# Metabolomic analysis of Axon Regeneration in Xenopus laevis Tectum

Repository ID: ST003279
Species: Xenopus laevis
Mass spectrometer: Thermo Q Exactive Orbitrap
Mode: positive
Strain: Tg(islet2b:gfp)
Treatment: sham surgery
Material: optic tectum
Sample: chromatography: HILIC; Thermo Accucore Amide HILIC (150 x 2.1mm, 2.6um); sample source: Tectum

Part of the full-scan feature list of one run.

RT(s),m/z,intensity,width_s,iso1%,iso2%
41,356.315,1.7e5,5,-,-
41,296.242,1.7e5,6,-,-
41,214.216,1.7e5,4,-,-
41,541.260,1.6e5,5,-,-
41,285.289,1.6e5,6,-,-
41,438.238,1.6e5,4,-,-
41,94.065,1.6e5,6,-,-
41,87.719,1.6e5,8,-,-
41,160.133,1.6e5,5,-,-
41,183.149,1.5e5,4,-,-
41,388.393,1.5e5,4,-,-
41,525.287,1.5e5,4,-,-
41,428.336,1.5e5,5,-,-
41,200.200,1.5e5,5,-,-
41,474.290,1.5e5,4,-,-
41,155.154,1.5e5,5,-,-
41,368.351,1.5e5,6,-,-
41,193.181,1.5e5,4,-,-
41,391.192,1.5e5,4,-,-
41,753.517,1.4e5,4,-,-
41,197.209,1.3e5,5,-,-
41,659.351,1.3e5,6,20,-
41,204.178,1.3e5,5,-,-
41,796.540,1.3e5,4,-,-
41,615.325,1.2e5,8,33,29
41,328.320,1.2e5,4,-,-
41,271.274,1.2e5,6,-,-
41,104.110,1.2e5,5,-,-
41,268.211,1.2e5,7,-,-
41,370.367,1.2e5,4,-,-
41,416.284,1.2e5,7,-,-
41,289.140,1.2e5,4,-,-
41,594.375,1.2e5,6,23,-
41,376.356,1.2e5,6,-,-
41,240.966,1.2e5,5,-,-
41,294.278,1.2e5,6,-,-
41,277.077,1.1e5,6,-,-
41,156.042,1.1e5,6,-,-
41,228.232,1.1e5,7,-,-
41,387.086,1.1e5,5,-,-
41,257.266,1.1e5,8,-,-
41,530.367,1.1e5,7,-,-
41,830.500,1.1e5,5,-,-
41,272.294,1.1e5,7,-,-
41,638.401,1.1e5,4,-,-
41,310.273,1.0e5,4,-,-
41,703.378,1.0e5,6,-,-
41,228.195,1.0e5,6,-,-
41,354.284,1.0e5,4,-,-
41,186.185,1.0e5,9,-,-
41,202.180,1.0e5,6,-,-
41,504.336,9.9e4,4,-,-
41,334.286,9.7e4,6,-,-
44,101.108,1.4e5,9,-,-
44,97.076,1.0e5,8,-,-
50,282.315,1.0e6,4,21,19
50,279.093,9.7e5,6,22,-
50,393.285,8.3e5,5,20,-
50,360.361,7.6e5,4,26,-
50,233.201,6.0e5,3,16,-
50,318.291,5.6e5,4,17,26
50,263.088,5.4e5,4,18,-
50,144.982,4.4e5,4,-,-
50,118.086,4.3e5,4,-,-
50,346.309,4.2e5,4,19,-
50,168.157,4.0e5,4,-,-
50,118.123,3.9e5,4,-,-
50,342.336,3.6e5,4,-,-
50,208.117,3.3e5,4,-,-
50,203.175,3.1e5,4,-,-
50,708.509,3.1e5,6,47,11
50,228.268,3.0e5,4,-,-
50,132.102,3.0e5,4,-,-
50,318.278,3.0e5,4,14,-
50,153.138,3.0e5,4,-,-
50,296.294,2.9e5,4,21,-
50,312.289,2.8e5,4,-,-
50,299.120,2.8e5,5,21,-
50,314.304,2.6e5,4,-,-
50,217.104,2.5e5,4,-,-
50,326.377,2.5e5,4,24,-
50,119.118,2.5e5,4,-,-
50,680.478,2.4e5,5,44,6
50,132.003,2.3e5,5,-,-
50,270.278,2.3e5,4,17,-
50,305.156,2.2e5,4,-,-
50,116.107,2.1e5,4,-,-
50,277.113,2.0e5,4,-,-
50,348.325,1.9e5,5,30,-
50,146.980,1.9e5,4,-,-
50,141.138,1.8e5,4,-,-
50,155.144,1.8e5,4,-,-
50,261.130,1.7e5,4,-,-
50,273.166,1.7e5,4,-,-
50,437.192,1.6e5,5,21,-
50,365.156,1.6e5,4,-,-
50,631.299,1.6e5,4,38,-
50,493.312,1.6e5,4,-,-
50,393.208,1.6e5,4,-,-
50,597.338,1.6e5,6,-,-
50,399.249,1.5e5,4,21,-
50,587.273,1.5e5,4,38,33
50,553.312,1.5e5,7,-,-
50,349.182,1.5e5,4,-,-
50,321.130,1.4e5,4,-,-
50,398.240,1.4e5,5,16,-
50,479.358,1.4e5,4,32,-
50,641.364,1.4e5,5,35,-
50,195.122,1.4e5,4,-,-
50,409.182,1.3e5,4,-,-
50,366.291,1.3e5,5,-,-
50,242.284,1.2e5,4,-,-
50,509.286,1.2e5,4,-,-
50,90.977,1.2e5,4,-,-
50,483.247,1.2e5,4,19,-
50,129.138,1.2e5,5,-,-
50,543.247,1.1e5,4,-,-
50,158.154,1.1e5,4,-,-
50,537.338,1.1e5,5,39,-
50,330.314,1.1e5,4,-,-
50,461.347,1.1e5,3,-,-
50,302.283,1.1e5,4,-,-
50,340.320,1.1e5,4,-,-
50,394.352,1.0e5,4,-,-
50,160.133,1.0e5,4,-,-
50,228.232,1.0e5,4,-,-
50,277.104,9.9e4,4,-,-
50,338.260,9.9e4,5,-,-
50,285.289,9.8e4,4,-,-
50,374.341,9.8e4,5,-,-
50,220.090,9.8e4,4,-,-
50,453.208,9.8e4,4,34,-
51,102.092,1.3e6,4,6,-
51,421.316,9.2e5,5,23,-
51,83.061,9.1e5,4,-,-
51,79.990,7.4e5,4,-,-
51,432.237,5.8e5,4,25,-
51,460.268,5.6e5,4,28,-
51,88.112,5.0e5,4,-,-
51,453.166,1.6e5,5,-,-
51,462.323,1.6e5,4,20,-
51,659.581,1.5e5,4,47,-
51,420.276,1.5e5,4,21,-
51,95.061,1.1e5,4,-,-
51,675.325,1.1e5,7,-,-
51,449.286,1.1e5,5,-,-
51,721.505,9.9e4,6,45,-
56,105.042,1.0e6,7,-,-
61,133.076,1.1e6,4,-,-
61,437.192,2.5e5,9,25,-
65,95.061,3.6e5,6,-,-
65,81.045,3.5e5,5,-,-
65,123.079,3.3e5,4,-,-
65,680.478,2.3e5,9,53,-
65,81.988,1.2e5,7,-,-
65,516.294,1.2e5,8,26,-
66,360.361,1.1e6,5,26,-
66,393.285,1.1e6,5,20,-
66,318.291,9.1e5,5,20,28
66,233.201,9.0e5,5,16,-
66,144.982,7.8e5,4,-,-
66,263.088,7.4e5,5,19,-
66,432.237,7.3e5,9,26,-
66,353.144,6.3e5,5,24,-
66,421.316,6.3e5,9,21,-
66,118.123,6.2e5,4,-,-
66,346.310,5.7e5,5,21,-
66,460.268,5.7e5,8,30,-
66,342.336,5.4e5,5,24,-
66,228.268,4.6e5,5,20,-
66,118.086,4.5e5,4,-,-
66,296.294,4.2e5,4,27,-
66,153.138,4.1e5,4,-,-
66,326.377,4.1e5,5,23,-
66,305.156,4.1e5,5,12,-
66,300.201,4.0e5,5,17,-
66,314.304,3.9e5,5,18,-
66,318.278,3.8e5,5,25,-
66,299.121,3.7e5,5,20,-
66,312.289,3.7e5,4,21,-
66,204.059,3.7e5,4,-,-
66,261.130,3.7e5,5,-,-
66,203.175,3.6e5,4,-,-
66,270.279,3.5e5,4,19,-
66,388.253,3.5e5,6,21,-
66,208.118,3.5e5,5,-,-
66,119.118,3.4e5,4,-,-
66,132.102,3.3e5,4,-,-
66,217.104,3.3e5,5,-,-
66,146.980,3.3e5,4,-,-
66,398.240,3.3e5,5,17,-
66,482.404,3.1e5,5,35,-
66,553.312,3.1e5,4,30,19
66,132.003,3.1e5,5,-,-
66,321.130,3.1e5,4,-,-
66,220.090,3.1e5,5,-,-
66,141.138,3.1e5,4,-,-
66,526.430,3.1e5,8,29,-
66,453.166,3.0e5,9,26,-
66,116.107,3.0e5,4,-,-
66,365.156,3.0e5,4,-,-
66,488.357,2.9e5,5,34,-
66,587.273,2.9e5,5,31,25
66,139.123,2.9e5,5,-,-
66,111.092,2.9e5,5,-,-
66,348.325,2.8e5,5,26,17
66,597.338,2.8e5,5,30,-
66,409.182,2.8e5,4,18,-
66,179.063,2.7e5,4,-,-
66,277.113,2.7e5,5,14,-
66,641.365,2.7e5,5,30,-
66,349.182,2.6e5,5,-,-
66,512.414,2.5e5,7,21,-
66,631.299,2.5e5,5,43,38
66,498.399,2.5e5,5,28,-
66,125.107,2.5e5,5,-,-
66,438.378,2.3e5,5,26,-
66,399.250,2.3e5,5,18,-
66,195.122,2.3e5,4,-,-
66,173.107,2.3e5,4,-,-
66,454.372,2.3e5,5,13,-
66,462.349,2.2e5,5,33,30
66,277.104,2.2e5,5,-,-
66,522.318,2.2e5,6,27,33
66,509.286,2.2e5,5,27,-
66,453.208,2.1e5,5,-,-
66,242.284,2.1e5,5,-,-
66,268.211,2.1e5,4,-,-
66,155.144,2.1e5,4,-,-
66,468.388,2.0e5,5,-,-
66,327.072,2.0e5,6,-,-
66,493.312,2.0e5,5,33,-
66,90.977,2.0e5,4,-,-
66,675.326,1.9e5,4,44,36
66,479.358,1.9e5,5,27,-
66,393.208,1.9e5,5,-,-
66,444.331,1.9e5,5,36,-
66,414.214,1.8e5,5,21,-
66,410.347,1.8e5,4,21,-
66,537.338,1.8e5,5,27,-
66,443.333,1.8e5,4,-,-
66,394.352,1.8e5,5,-,-
66,366.291,1.8e5,5,-,-
66,219.095,1.8e5,4,-,-
66,449.286,1.7e5,5,20,-
66,160.133,1.7e5,4,-,-
66,273.167,1.7e5,5,-,-
66,528.409,1.7e5,9,32,-
66,527.273,1.7e5,4,-,-
66,685.391,1.7e5,5,39,-
66,121.974,1.7e5,5,-,-
66,543.247,1.7e5,4,43,52
66,129.139,1.7e5,4,-,-
66,313.320,1.6e5,5,-,-
66,299.305,1.6e5,5,-,-
66,188.164,1.6e5,4,-,-
66,340.320,1.6e5,5,-,-
66,477.342,1.6e5,5,32,-
66,356.315,1.6e5,4,-,-
66,302.283,1.6e5,4,-,-
66,330.315,1.5e5,4,-,-
66,719.351,1.5e5,5,-,-
66,487.359,1.5e5,8,-,-
66,497.234,1.5e5,4,-,-
66,186.185,1.5e5,4,-,-
66,396.331,1.5e5,4,-,-
66,483.247,1.5e5,5,-,-
66,440.357,1.5e5,8,33,-
66,285.289,1.5e5,5,-,-
66,478.292,1.5e5,6,-,-
66,338.260,1.5e5,5,-,-
66,547.359,1.5e5,4,41,-
66,221.074,1.5e5,5,-,-
66,251.185,1.4e5,5,-,-
66,91.054,1.4e5,4,-,-
66,272.294,1.4e5,6,-,-
66,172.169,1.4e5,5,-,-
66,271.274,1.4e5,4,-,-
66,158.154,1.4e5,5,-,-
66,368.351,1.4e5,5,-,-
66,231.127,1.4e5,4,-,-
66,424.362,1.4e5,5,-,-
66,708.509,1.4e5,5,-,-
66,337.146,1.4e5,5,-,-
66,571.299,1.4e5,5,28,17
66,174.149,1.4e5,5,-,-
66,254.284,1.3e5,6,-,-
66,368.424,1.3e5,5,-,-
66,459.328,1.3e5,5,-,-
66,270.315,1.3e5,5,-,-
66,200.200,1.3e5,5,-,-
66,371.091,1.3e5,4,-,-
66,473.344,1.3e5,5,-,-
66,533.344,1.3e5,5,-,-
66,437.235,1.2e5,5,-,-
66,531.385,1.2e5,8,-,-
66,415.302,1.2e5,4,-,-
66,285.327,1.2e5,9,-,-
66,140.068,1.2e5,6,-,-
66,214.216,1.2e5,6,-,-
66,172.979,1.2e5,6,-,-
66,228.232,1.2e5,5,-,-
66,127.123,1.2e5,7,-,-
66,280.299,1.2e5,5,-,-
66,100.112,1.1e5,6,-,-
66,489.318,1.1e5,5,-,-
66,461.347,1.1e5,9,-,-
66,376.258,1.1e5,5,-,-
66,459.307,1.1e5,5,-,-
66,366.320,1.1e5,5,-,-
66,519.328,1.1e5,5,-,-
66,503.333,1.1e5,8,-,-
66,644.493,1.1e5,7,-,-
66,591.385,1.1e5,5,47,-
66,239.148,1.1e5,5,-,-
66,429.318,1.1e5,5,-,-
66,150.127,1.1e5,6,-,-
66,563.354,1.0e5,8,-,-
66,202.180,1.0e5,5,-,-
66,242.247,1.0e5,5,-,-
66,193.181,1.0e5,6,-,-
66,475.302,1.0e5,6,-,-
66,635.411,1.0e5,4,-,-
66,465.260,1.0e5,5,-,-
66,625.391,1.0e5,4,-,-
66,842.503,1.0e5,8,47,-
66,503.354,9.9e4,5,-,-
66,258.278,9.9e4,5,-,-
66,240.966,9.9e4,7,-,-
66,405.260,9.7e4,5,-,-
66,380.336,9.7e4,5,-,-
66,505.312,9.7e4,4,-,-
66,213.138,9.7e4,5,-,-
67,344.227,4.5e5,6,12,-
67,484.383,1.9e5,6,24,-
67,581.364,1.5e5,6,31,-
67,374.341,1.5e5,6,-,-
68,430.242,6.0e5,7,15,-
68,123.055,5.2e5,5,-,-
68,532.383,5.2e5,6,37,-
68,256.175,5.0e5,6,-,-
68,610.370,4.9e5,6,21,28
68,576.409,4.8e5,6,29,-
68,566.344,4.5e5,6,27,23
68,476.305,4.4e5,6,12,-
68,432.279,4.2e5,6,20,-
68,620.435,4.0e5,6,53,-
68,654.396,3.8e5,6,24,45
68,570.456,3.1e5,9,24,-
68,698.422,3.1e5,6,23,30
68,664.461,3.0e5,6,49,-
68,520.331,3.0e5,6,-,-
68,542.425,2.8e5,6,33,-
68,614.482,2.6e5,7,19,-
68,462.322,2.5e5,4,-,-
68,473.263,2.4e5,6,-,-
68,556.440,2.4e5,6,33,-
68,659.581,2.3e5,10,46,-
68,572.435,2.1e5,6,-,-
68,586.451,2.0e5,9,-,-
68,658.508,1.9e5,6,-,-
68,708.487,1.9e5,7,38,-
68,212.149,1.8e5,6,-,-
68,429.371,1.8e5,4,-,-
68,600.466,1.7e5,7,-,-
68,946.774,1.7e5,6,63,-
68,742.448,1.7e5,6,48,-
68,608.383,1.6e5,4,-,-
68,702.534,1.4e5,6,-,-
68,564.357,1.4e5,7,-,-
68,616.461,1.4e5,6,-,-
68,239.123,1.4e5,6,-,-
68,786.474,1.4e5,5,-,-
68,774.607,1.3e5,9,-,-
68,721.504,1.3e5,6,53,-
68,698.533,1.3e5,10,-,-
68,504.336,1.3e5,6,-,-
68,434.311,1.2e5,9,-,-
68,196.206,1.1e5,6,-,-
68,71.082,1.1e5,6,-,-
68,630.477,1.1e5,9,-,-
68,387.086,1.1e5,7,-,-
68,460.253,1.1e5,6,-,-
68,460.310,1.1e5,7,-,-
68,566.549,1.0e5,6,-,-
68,481.260,1.0e5,6,-,-
75,597.339,1.3e6,4,28,-
75,106.046,1.3e6,4,-,-
75,532.383,1.3e6,4,34,-
75,576.409,1.3e6,4,29,-
75,203.175,1.2e6,4,-,-
75,321.130,1.2e6,4,-,-
75,388.253,1.2e6,4,12,-
75,314.305,1.2e6,4,17,-
75,103.095,1.2e6,4,-,-
75,553.313,1.2e6,4,29,-
75,365.157,1.2e6,4,-,-
75,277.104,1.2e6,4,-,-
75,620.436,1.1e6,4,32,-
75,153.138,1.1e6,4,-,-
